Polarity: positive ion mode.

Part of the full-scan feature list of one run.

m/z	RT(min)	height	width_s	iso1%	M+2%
178.992	12.15	9.1e0	7	-	-
459.336	12.15	9.1e0	5	-	-
165.992	12.16	2.1e1	8	-	-
313.909	12.16	1.5e1	3	-	-
145.963	12.16	1.4e1	10	-	-
424.363	12.17	2.0e1	7	-	-
112.523	12.17	1.9e1	3	-	-
117.964	12.18	1.6e1	4	-	-
488.355	12.19	7.1e0	6	-	-
523.363	12.19	2.8e1	3	-	-
128.955	12.19	1.9e1	17	-	-
143.964	12.20	3.8e1	7	-	-
241.890	12.20	2.3e1	6	-	-
223.993	12.20	2.2e1	9	-	-
144.988	12.20	1.3e1	3	-	-
156.999	12.20	9.3e0	6	-	-
165.989	12.21	2.0e1	3	-	-
201.010	12.21	1.8e1	9	-	-
282.912	12.21	7.1e0	4	-	-
102.132	12.21	6.6e0	7	-	-
113.521	12.21	4.1e0	4	-	-
455.299	12.22	1.5e1	4	-	-
108.965	12.22	5.1e0	4	-	-
188.987	12.22	4.1e0	4	-	-
158.969	12.23	2.9e1	8	-	-
101.510	12.23	1.1e1	4	-	-
101.011	12.23	8.1e0	8	-	-
297.146	12.24	5.1e0	4	-	-
115.968	12.24	2.7e1	18	-	-
102.096	12.26	1.2e1	3	-	-
158.016	12.26	4.5e0	2	-	-
113.019	12.28	2.2e1	4	-	-
523.355	12.28	1.6e1	5	-	-
371.290	12.29	1.3e1	6	-	-
284.917	12.29	9.1e0	3	-	-
117.985	12.29	5.1e0	4	-	-
124.976	12.30	6.5e0	3	-	-
532.380	12.30	6.1e0	4	-	-
101.011	12.30	1.0e1	10	-	-
327.255	12.30	9.1e0	6	-	-
166.987	12.30	9.1e0	4	-	-
497.356	12.32	3.5e1	4	-	-
165.995	12.32	2.2e1	4	-	-
183.964	12.32	9.1e0	5	-	-
114.016	12.32	7.9e0	4	-	-
111.979	12.33	1.3e1	5	-	-
107.072	12.33	5.1e0	3	-	-
241.891	12.34	2.2e1	5	-	-
102.093	12.34	1.2e1	6	-	-
272.891	12.35	1.0e1	3	-	-
196.000	12.35	8.1e0	6	-	-
159.969	12.35	8.1e0	3	-	-
153.976	12.35	1.1e1	7	-	-
336.310	12.35	5.5e0	4	-	-
154.972	12.36	3.3e1	6	-	-
115.971	12.36	2.4e1	7	-	-
128.958	12.37	1.7e1	10	-	-
158.966	12.38	2.8e1	7	-	-
182.964	12.38	2.8e1	3	-	-
112.523	12.39	1.9e1	3	-	-
102.127	12.39	5.1e0	5	-	-
480.301	12.40	8.6e0	5	-	-
223.996	12.41	2.5e1	5	-	-
188.981	12.41	5.1e0	3	-	-
100.014	12.41	2.0e1	4	-	-
114.019	12.41	8.1e0	8	-	-
102.507	12.41	8.1e0	3	-	-
112.519	12.42	3.3e1	18	-	-
185.994	12.42	8.4e0	3	-	-
155.003	12.43	2.4e1	5	-	-
102.514	12.43	8.1e0	3	-	-
146.986	12.43	5.1e0	4	-	-
113.017	12.44	2.5e1	13	-	-
100.955	12.44	5.1e0	3	-	-
165.989	12.45	2.3e1	7	-	-
110.527	12.46	6.2e0	3	-	-
108.967	12.46	1.1e1	2	-	-
242.887	12.48	1.0e1	4	-	-
244.885	12.48	6.1e0	5	-	-
145.954	12.50	1.6e1	4	-	-
153.961	12.50	1.2e1	6	-	-
102.511	12.50	9.1e0	7	-	-
142.994	12.51	1.8e1	7	-	-
101.012	12.51	1.0e1	3	-	-
433.236	12.52	6.1e0	5	-	-
279.166	12.52	8.1e0	3	-	-
140.998	12.53	2.9e1	12	-	-
154.967	12.53	2.6e1	5	-	-
145.960	12.53	1.8e1	11	-	-
137.970	12.54	1.6e1	3	-	-
125.974	12.55	1.5e1	4	-	-
169.985	12.55	8.1e0	4	-	-
110.975	12.55	6.1e0	3	-	-
313.905	12.56	8.2e0	3	-	-
110.021	12.57	4.1e1	87	-	-
128.953	12.57	1.5e1	5	-	-
201.011	12.57	1.4e1	4	-	-
117.962	12.57	1.1e1	8	-	-
111.523	12.58	4.0e1	9	-	-
115.971	12.58	2.7e1	4	-	-
243.887	12.58	1.8e1	9	28	-
149.028	12.59	2.6e1	10	-	-
112.517	12.59	2.3e1	5	-	-
473.356	12.59	1.5e1	5	-	-
140.955	12.60	1.6e1	3	-	-
201.008	12.60	1.4e1	3	-	-
103.959	12.60	5.1e0	5	-	-
285.929	12.60	4.1e0	3	-	-
130.971	12.61	1.1e1	5	-	-
523.357	12.62	1.9e1	6	-	-
313.907	12.62	1.4e1	4	-	-
301.148	12.62	9.1e0	3	-	-
161.973	12.62	7.1e0	5	-	-
512.413	12.63	1.3e1	3	-	-
108.963	12.63	9.1e0	6	-	-
159.970	12.63	8.1e0	3	-	-
337.283	12.64	2.9e1	2	-	-
101.966	12.64	6.1e0	3	-	-
102.011	12.64	5.1e0	7	-	-
299.916	12.64	5.1e0	4	-	-
108.019	12.65	6.1e0	6	-	-
112.521	12.67	2.3e1	4	-	-
137.969	12.67	1.4e1	5	-	-
140.957	12.68	1.8e1	7	-	-
241.891	12.69	2.6e1	8	-	-
284.911	12.69	1.6e1	4	-	-
301.141	12.69	9.1e0	4	-	-
509.284	12.71	2.0e1	2	-	-
101.076	12.71	1.3e1	4	-	-
438.378	12.72	7.0e0	6	-	-
128.958	12.73	1.7e1	10	-	-
146.979	12.73	1.2e1	3	-	-
102.031	12.73	6.1e0	4	-	-
115.967	12.73	3.0e1	5	-	-
517.375	12.73	9.1e0	4	-	-
258.904	12.74	1.1e1	5	-	-
117.967	12.74	1.0e1	5	-	-
126.971	12.74	7.1e0	3	-	-
279.151	12.74	6.1e0	4	-	-
100.015	12.75	2.0e1	14	-	-
142.991	12.75	1.4e1	3	-	-
424.368	12.75	1.0e1	4	-	-
108.023	12.75	7.1e0	4	-	-
363.310	12.77	1.3e1	5	-	-
201.010	12.77	1.2e1	7	-	-
140.998	12.79	3.3e1	4	-	-
165.994	12.79	2.7e1	3	-	-
130.962	12.79	7.1e0	4	-	-
142.997	12.80	1.4e1	4	-	-
117.958	12.80	1.3e1	6	-	-
196.001	12.81	1.2e1	5	-	-
109.526	12.81	5.1e0	6	-	-
165.990	12.82	2.3e1	4	-	-
178.992	12.83	1.1e1	3	-	-
124.967	12.83	7.2e0	8	-	-
140.961	12.84	2.1e1	7	-	-
149.025	12.84	1.3e1	4	-	-
407.340	12.84	1.3e1	4	-	-
102.134	12.84	8.1e0	7	-	-
337.277	12.85	2.8e1	4	-	-
130.969	12.87	1.0e1	8	-	-
147.952	12.89	1.0e1	2	-	-
186.979	12.90	3.7e1	4	-	-
429.325	12.90	1.6e1	6	-	-
313.916	12.90	1.4e1	8	-	-
141.001	12.91	2.9e1	8	-	-
102.096	12.91	1.4e1	8	-	-
137.970	12.91	1.3e1	4	-	-
154.979	12.92	3.0e1	3	-	-
142.992	12.93	1.8e1	4	-	-
101.076	12.93	1.4e1	8	-	-
114.019	12.93	1.3e1	3	-	-
102.511	12.93	6.3e0	5	-	-
109.520	12.93	5.1e0	3	-	-
111.711	12.93	4.5e0	3	-	-
124.961	12.95	8.3e0	4	-	-
285.915	12.95	6.1e0	6	-	-
243.893	12.95	2.7e1	9	-	-
159.971	12.96	1.1e1	4	-	-
509.290	12.96	7.5e0	5	-	-
113.019	12.97	3.0e1	26	-	-
159.979	12.97	8.1e0	4	-	-
111.980	12.97	7.8e0	4	-	-
201.011	12.98	1.6e1	4	-	-
125.971	12.98	1.3e1	5	-	-
163.998	12.98	7.1e0	10	-	-
153.967	12.99	9.4e0	4	-	-
338.275	12.99	8.1e0	4	-	-
101.012	13.00	9.9e0	6	-	-
142.969	13.00	7.1e0	3	-	-
116.974	13.00	5.1e0	3	-	-
114.023	13.01	6.6e0	4	-	-
101.008	13.01	7.1e0	11	-	-
314.919	13.01	4.1e0	5	-	-
102.093	13.02	1.3e1	7	-	-
101.975	13.02	7.1e0	2	-	-
167.985	13.02	6.1e0	6	-	-
169.979	13.02	5.1e0	7	-	-
337.275	13.04	2.2e1	7	-	-
179.000	13.04	1.5e1	4	-	-
114.074	13.04	4.1e0	4	-	-
112.968	13.05	6.6e0	5	-	-
101.508	13.06	1.1e1	9	-	-
142.994	13.07	1.6e1	17	-	-
100.961	13.07	6.1e0	3	-	-
444.857	13.07	5.1e0	4	-	-
473.340	13.07	5.1e0	5	-	-
614.477	13.07	5.1e0	6	-	-
113.966	13.08	3.1e1	5	-	-
115.969	13.08	2.8e1	10	-	-
245.890	13.08	1.7e1	4	-	-
110.981	13.08	7.1e0	7	-	-
319.303	13.08	5.1e0	3	-	-
100.014	13.09	2.2e1	57	-	-
113.519	13.09	7.1e0	3	-	-
101.970	13.09	5.1e0	5	-	-
223.999	13.10	2.8e1	4	-	-
258.899	13.10	7.5e0	5	-	-
146.981	13.10	6.1e0	4	-	-
180.008	13.10	4.7e0	5	-	-
158.963	13.11	1.9e1	4	-	-
140.956	13.11	1.8e1	8	-	-
161.984	13.11	6.1e0	5	-	-
182.190	13.11	4.3e0	5	-	-
254.860	13.11	4.1e0	6	-	-
113.016	13.12	2.6e1	5	-	-
156.994	13.13	1.8e1	11	-	-
141.000	13.14	3.6e1	5	-	-
223.993	13.14	3.4e1	24	-	-
101.071	13.14	1.7e1	6	-	-
101.511	13.14	1.2e1	6	-	-
140.959	13.15	2.2e1	5	-	-
128.953	13.15	1.3e1	4	-	-
186.983	13.17	3.2e1	22	-	-
284.918	13.17	1.4e1	3	-	-
117.963	13.17	1.3e1	4	-	-
109.520	13.17	1.0e1	3	-	-
302.901	13.17	6.4e0	4	-	-
101.966	13.17	5.1e0	2	-	-
240.895	13.18	5.1e0	3	-	-
153.963	13.20	1.4e1	3	-	-
167.988	13.20	1.2e1	2	-	-
185.988	13.20	9.1e0	7	-	-
115.969	13.21	3.3e1	13	-	-
165.992	13.21	2.7e1	18	-	-
108.966	13.21	7.9e0	4	-	-
100.958	13.21	6.3e0	3	-	-
385.292	13.21	5.1e0	4	-	-
417.231	13.22	1.0e1	3	-	-
117.969	13.22	1.0e1	4	-	-
241.890	13.23	2.7e1	4	-	-
101.012	13.23	1.2e1	4	-	-
491.278	13.23	1.0e1	4	-	-
314.915	13.23	7.1e0	3	-	-
113.017	13.23	3.0e1	5	-	-
140.997	13.24	4.2e1	4	-	-
113.966	13.24	3.4e1	9	-	-
243.892	13.24	3.0e1	5	-	-
145.961	13.24	2.1e1	11	-	-
270.104	13.25	1.6e1	5	-	-
102.130	13.25	1.0e1	4	-	-
531.379	13.25	6.1e0	5	-	-
284.918	13.26	1.5e1	8	-	-
484.284	13.26	7.1e0	4	-	-
109.525	13.26	6.1e0	5	-	-
505.258	13.27	2.6e1	5	-	-
614.468	13.27	6.1e0	2	-	-
241.887	13.28	2.6e1	2	-	-
101.513	13.28	1.2e1	7	-	-
111.978	13.28	8.5e0	4	-	-
483.281	13.28	2.3e1	13	-	-
537.193	13.28	1.1e1	3	-	-
113.020	13.29	3.2e1	8	-	-
245.890	13.29	1.6e1	5	-	-
117.963	13.29	1.3e1	5	-	-
114.015	13.29	9.8e0	2	-	-
337.287	13.30	2.3e1	4	-	-
137.970	13.30	1.8e1	15	-	-
540.194	13.30	1.1e1	6	-	-
256.919	13.30	9.1e0	4	-	-
466.260	13.31	2.3e1	4	-	-
110.983	13.31	4.1e0	5	-	-
302.991	13.32	1.5e1	4	-	-
531.401	13.33	9.1e0	4	-	-
138.975	13.34	1.3e1	3	-	-
639.148	13.34	1.0e1	7	-	-
282.910	13.34	8.1e0	5	-	-
337.280	13.34	2.5e1	11	-	-
641.116	13.34	1.3e1	6	-	-
151.990	13.34	7.1e0	7	-	-
300.986	13.34	5.1e0	6	-	-
223.993	13.35	4.1e1	15	-	-
188.980	13.35	1.0e1	4	-	-
304.979	13.35	5.2e0	5	-	-
128.953	13.36	1.1e1	8	-	-
102.096	13.37	1.4e1	4	-	-
101.513	13.38	1.0e1	3	-	-
113.969	13.39	3.2e1	7	-	-
537.194	13.39	1.6e1	5	-	-
138.971	13.39	1.3e1	4	-	-
111.980	13.40	7.4e0	4	-	-
115.969	13.41	3.5e1	24	-	-
165.991	13.41	2.4e1	6	-	-
417.232	13.41	1.0e1	7	-	-
180.004	13.41	8.1e0	5	-	-
142.993	13.42	2.1e1	4	-	-
488.357	13.42	7.1e0	4	-	-
112.521	13.43	3.5e1	25	-	-
117.970	13.43	1.3e1	2	-	-
167.984	13.43	7.1e0	6	-	-
140.958	13.44	1.7e1	16	-	-
108.023	13.45	7.7e0	4	-	-
113.964	13.46	2.3e1	5	-	-
465.266	13.47	3.3e1	4	-	-
142.994	13.47	1.7e1	3	-	-
101.012	13.47	1.4e1	4	-	-
241.889	13.48	3.1e1	11	-	-
245.892	13.49	1.6e1	3	-	-
256.924	13.49	1.2e1	5	-	-
102.127	13.49	8.4e0	11	-	-
112.519	13.50	2.9e1	4	-	-
138.976	13.50	1.5e1	4	-	-
286.912	13.50	1.1e1	4	-	-
537.208	13.50	1.1e1	3	-	-
541.173	13.50	9.7e0	4	-	-
443.340	13.50	1.2e1	4	-	-
128.956	13.51	1.0e1	4	-	-
244.882	13.51	1.0e1	4	-	-
100.962	13.51	7.1e0	8	-	-
101.075	13.52	1.9e1	17	-	-
338.345	13.52	7.1e0	3	-	-
108.024	13.52	6.1e0	6	-	-
125.969	13.53	1.1e1	7	-	-
145.960	13.54	2.2e1	4	-	-
108.967	13.54	8.9e0	10	-	-
539.206	13.55	2.6e1	3	-	-
284.912	13.56	1.8e1	4	-	-
702.551	13.56	5.1e0	4	-	-
156.993	13.58	1.4e1	6	-	-
101.509	13.59	1.4e1	16	-	-
178.990	13.60	9.1e0	4	-	-
111.119	13.60	5.7e0	6	-	-
149.024	13.61	7.3e0	3	-	-
223.994	13.61	3.9e1	16	-	-
117.962	13.61	1.6e1	4	-	-
178.995	13.61	1.2e1	7	-	-
113.020	13.62	2.8e1	9	-	-
154.967	13.62	1.6e1	3	-	-
111.981	13.62	9.7e0	4	-	-
186.984	13.63	3.3e1	7	-	-
101.074	13.63	1.8e1	3	-	-
487.356	13.63	8.1e0	3	-	-
101.011	13.64	1.1e1	6	-	-
196.004	13.64	1.1e1	2	-	-
163.993	13.64	8.1e0	4	-	-
102.133	13.67	1.5e1	4	-	-
377.327	13.67	5.1e0	3	-	-
100.017	13.67	1.9e1	6	-	-
102.095	13.67	1.0e1	4	-	-
114.016	13.67	9.1e0	7	-	-
245.886	13.70	1.7e1	4	-	-
112.969	13.70	5.1e0	4	-	-
145.962	13.71	2.7e1	10	-	-
165.993	13.71	2.3e1	5	-	-
138.985	13.71	1.5e1	8	-	-
260.901	13.71	5.1e0	3	-	-
165.989	13.72	2.4e1	4	-	-
114.020	13.72	9.1e0	4	-	-
183.971	13.72	9.1e0	6	-	-
146.979	13.72	6.9e0	5	-	-
182.201	13.74	4.1e0	4	-	-
186.988	13.75	3.3e1	3	-	-
101.071	13.75	2.0e1	6	-	-
286.942	13.75	5.1e0	3	-	-
241.894	13.76	2.7e1	4	-	-
110.021	13.77	3.2e1	14	-	-
128.957	13.77	1.0e1	4	-	-
149.022	13.77	6.4e0	4	-	-
113.519	13.78	5.1e0	4	-	-
155.968	13.79	7.1e0	4	-	-
137.971	13.80	1.7e1	8	-	-
146.984	13.80	7.0e0	5	-	-
163.989	13.82	8.0e0	5	-	-
796.570	13.82	7.1e0	5	-	-
466.429	13.82	6.1e0	7	-	-
158.970	13.83	1.8e1	4	-	-
117.963	13.83	1.6e1	4	-	-
145.957	13.84	2.6e1	4	-	-
286.916	13.84	1.2e1	4	-	-
185.995	13.84	1.1e1	4	-	-
746.586	13.84	1.0e1	4	-	-
487.358	13.85	7.1e0	5	-	-
417.250	13.85	6.1e0	5	-	-
146.979	13.85	6.0e0	5	-	-
115.968	13.86	3.3e1	27	-	-
663.450	13.86	6.1e0	5	-	-
715.189	13.87	7.1e0	3	-	-
243.892	13.89	4.5e1	11	-	-
117.969	13.89	1.5e1	6	-	-
790.604	13.89	8.1e0	5	-	-
